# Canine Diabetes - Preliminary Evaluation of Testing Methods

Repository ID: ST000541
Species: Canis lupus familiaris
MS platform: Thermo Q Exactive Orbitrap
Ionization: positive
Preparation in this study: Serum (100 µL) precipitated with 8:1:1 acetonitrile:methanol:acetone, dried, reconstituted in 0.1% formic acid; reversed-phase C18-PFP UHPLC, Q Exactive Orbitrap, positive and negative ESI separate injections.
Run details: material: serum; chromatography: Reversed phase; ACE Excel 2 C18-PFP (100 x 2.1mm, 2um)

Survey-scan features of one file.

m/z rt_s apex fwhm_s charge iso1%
130.965 132 6.2e5 8 - -
116.966 132 4.1e5 8 - -
122.019 132 3.7e5 8 - -
150.014 132 3.4e5 7 - -
184.985 132 4.5e5 8 - -
99.003 132 2.4e5 6 - -
208.064 133 3.8e5 4 - -
167.013 133 3.5e5 7 - -
148.976 133 6.3e5 8 - -
128.019 133 4.0e5 8 1 12
266.074 133 4.0e5 5 1 11
126.998 133 3.1e5 8 - -
120.981 133 7.0e5 8 - -
100.033 133 2.4e5 5 - -
135.945 133 2.2e5 5 - -
97.028 133 2.2e5 13 - -
144.992 133 1.8e5 12 - -
171.991 133 2.9e5 7 - -
106.992 133 2.0e5 6 - -
186.980 133 1.9e5 6 - -
129.091 133 1.8e5 12 - -
85.028 134 3.1e5 10 - -
130.008 134 2.3e5 5 - -
108.512 134 4.7e5 2 - -
129.026 134 2.3e5 3 - -
221.091 134 2.2e5 3 - -
244.092 134 8.2e5 4 1 11
117.518 134 4.6e5 3 - -
120.020 134 4.1e5 2 - -
174.991 134 1.9e5 3 - -
131.018 135 2.1e5 3 - -
261.027 135 3.9e5 3 - -
119.034 135 2.7e5 4 - -
140.023 135 1.1e6 3 - -
151.531 135 2.5e5 2 - -
105.037 135 2.0e5 3 - -
183.041 136 5.4e5 2 2 16
101.523 136 1.3e6 7 - -
166.017 136 2.6e5 7 - -
84.081 136 2.5e5 5 - -
153.063 136 2.1e5 4 - -
184.992 136 1.8e5 7 - -
145.043 137 1.1e6 5 - -
81.009 137 2.7e5 4 - -
99.020 137 4.8e5 4 - -
190.045 137 3.2e5 6 - -
191.040 137 3.2e5 6 - -
271.029 137 2.5e5 5 - -
173.029 137 2.4e5 6 - -
72.004 137 2.3e5 4 - -
124.530 137 2.1e5 4 - -
247.048 137 1.3e6 4 1 4
265.059 137 7.4e5 4 1 9
253.066 137 7.0e5 4 1 11
127.037 137 5.6e5 4 - -
142.540 137 5.4e5 4 - -
262.013 137 5.1e5 4 - -
167.029 137 5.0e5 6 - -
357.065 137 4.5e5 3 1 22
167.046 137 4.4e5 4 2 15
263.021 137 4.4e5 4 1 11
161.012 137 4.3e5 5 - -
184.028 137 3.7e5 7 - -
143.001 137 3.6e5 5 - -
179.022 137 3.6e5 5 - -
178.048 137 3.4e5 4 2 16
269.030 137 2.0e5 4 - -
171.062 137 2.2e5 4 - -
195.024 137 2.1e5 6 - -
90.015 138 2.2e5 5 - -
230.033 138 5.0e5 6 - -
200.000 138 4.1e5 5 - -
92.517 138 3.0e5 6 - -
125.045 138 2.4e5 4 - -
127.075 138 2.1e5 12 - -
235.012 138 2.0e5 6 - -
246.005 138 3.5e5 5 1 11
83.022 138 2.2e5 9 - -
119.534 138 3.2e5 6 - -
202.038 139 3.2e5 7 - -
131.041 139 1.8e5 5 - -
100.039 139 2.0e5 14 - -
122.538 139 5.5e5 7 - -
193.028 139 2.8e5 7 - -
111.030 139 3.0e5 7 - -
97.991 139 1.9e5 10 - -
169.058 140 6.0e5 5 1 5
147.076 140 1.3e6 3 1 5
233.113 140 5.2e5 3 1 10
86.060 140 3.0e5 5 - -
129.066 141 7.1e5 3 1 6
102.034 141 4.7e5 4 - -
99.003 141 2.3e5 3 - -
160.107 141 2.1e5 2 - -
130.008 141 1.9e5 3 - -
203.138 142 1.0e6 2 1 10
150.014 142 2.9e5 3 - -
100.033 142 2.3e5 4 - -
129.055 142 1.8e5 12 - -
122.019 142 3.4e5 4 - -
120.024 142 2.7e5 4 - -
135.945 142 2.1e5 3 - -
91.027 142 4.6e5 3 - -
110.009 142 1.8e5 3 - -
114.066 142 1.8e5 14 - -
106.992 142 2.1e5 3 - -
105.003 142 1.8e5 3 - -
144.065 142 2.4e5 14 - -
70.013 143 8.9e5 5 - -
96.159 143 7.1e5 2 - -
366.690 143 2.1e5 3 - -
175.022 143 1.0e6 3 - -
245.185 144 1.3e6 2 - -
75.031 144 9.9e5 5 - -
232.026 144 3.9e5 9 - -
285.179 144 3.0e5 3 - -
347.148 144 6.9e5 6 - -
73.028 144 4.1e5 4 - -
301.143 144 3.5e5 2 - -
432.238 144 9.0e5 5 - -
91.113 144 7.9e5 7 - -
176.091 144 4.2e5 2 - -
119.090 144 2.9e5 7 - -
81.521 145 8.4e5 7 - -
87.093 145 4.3e5 4 - -
363.120 145 2.8e5 2 - -
135.109 145 3.5e5 8 - -
234.065 145 3.1e5 2 - -
91.027 146 5.5e5 4 - -
135.108 146 2.9e5 2 - -
86.076 146 3.9e5 3 - -
79.520 147 2.3e5 2 - -
70.013 147 1.1e6 1 - -
85.028 147 4.0e5 5 - -
213.036 147 3.3e5 2 - -
216.054 147 1.2e6 9 - -
273.094 147 8.7e5 4 - -
176.066 147 5.2e5 9 - -
191.055 147 2.9e5 3 - -
81.521 148 9.5e5 1 - -
70.013 148 8.6e5 1 - -
114.055 148 2.5e5 191 - -
188.054 149 9.2e5 5 - -
135.945 149 3.0e5 192 - -
141.091 149 1.9e5 111 - -
120.024 149 1.8e5 1 - -
70.013 149 9.3e5 1 - -
203.052 149 2.0e5 8 - -
75.031 149 4.5e5 3 - -
132.247 149 1.8e5 2 - -
110.009 150 1.9e5 201 - -
70.013 150 1.0e6 2 - -
103.050 150 1.9e5 223 - -
83.060 151 8.8e5 8 - -
115.075 151 3.0e5 112 - -
128.107 152 5.5e5 9 - -
132.263 152 2.1e5 2 - -
139.963 153 3.6e5 211 - -
118.942 154 1.2e6 212 - -
157.097 156 1.3e6 4 1 7
130.086 156 9.3e5 4 1 6
111.092 156 2.3e5 4 - -
88.076 157 2.2e5 52 - -
226.083 160 6.5e5 4 1 8
203.007 160 6.3e5 4 1 6
181.026 160 2.4e5 4 - -
198.052 160 2.0e5 4 - -
160.133 162 2.1e5 6 - -
245.076 165 2.8e5 4 - -
113.034 165 7.4e5 4 1 4
171.534 165 2.0e5 4 2 11
280.090 168 2.4e5 5 1 15
116.107 169 7.2e5 6 1 7
121.040 169 5.7e5 4 - -
202.107 170 2.6e5 5 - -
229.093 172 5.5e5 4 1 9
251.074 172 1.0e6 4 1 10
276.143 175 2.2e5 5 - -
85.028 176 3.0e5 49 - -
102.091 176 2.1e5 15 - -
145.049 176 5.7e5 6 1 7
163.060 176 4.3e5 152 1 6
127.039 176 4.4e5 210 1 5
130.526 176 2.4e5 4 - -
210.110 177 9.3e5 6 - -
151.039 180 6.1e5 4 1 9
140.107 185 3.5e5 14 - -
125.060 187 1.8e5 9 - -
185.080 187 1.8e5 5 - -
243.083 188 2.2e5 4 1 9
221.101 188 2.0e5 5 1 9
113.060 189 7.9e5 11 1 6
153.052 189 7.6e5 7 - -
131.070 189 3.0e5 13 - -
111.039 199 1.8e5 7 - -
218.138 199 2.8e5 6 - -
100.039 199 2.1e5 195 - -
171.074 200 5.8e5 4 - -
147.044 200 4.9e5 5 1 12
123.044 200 1.2e6 5 1 8
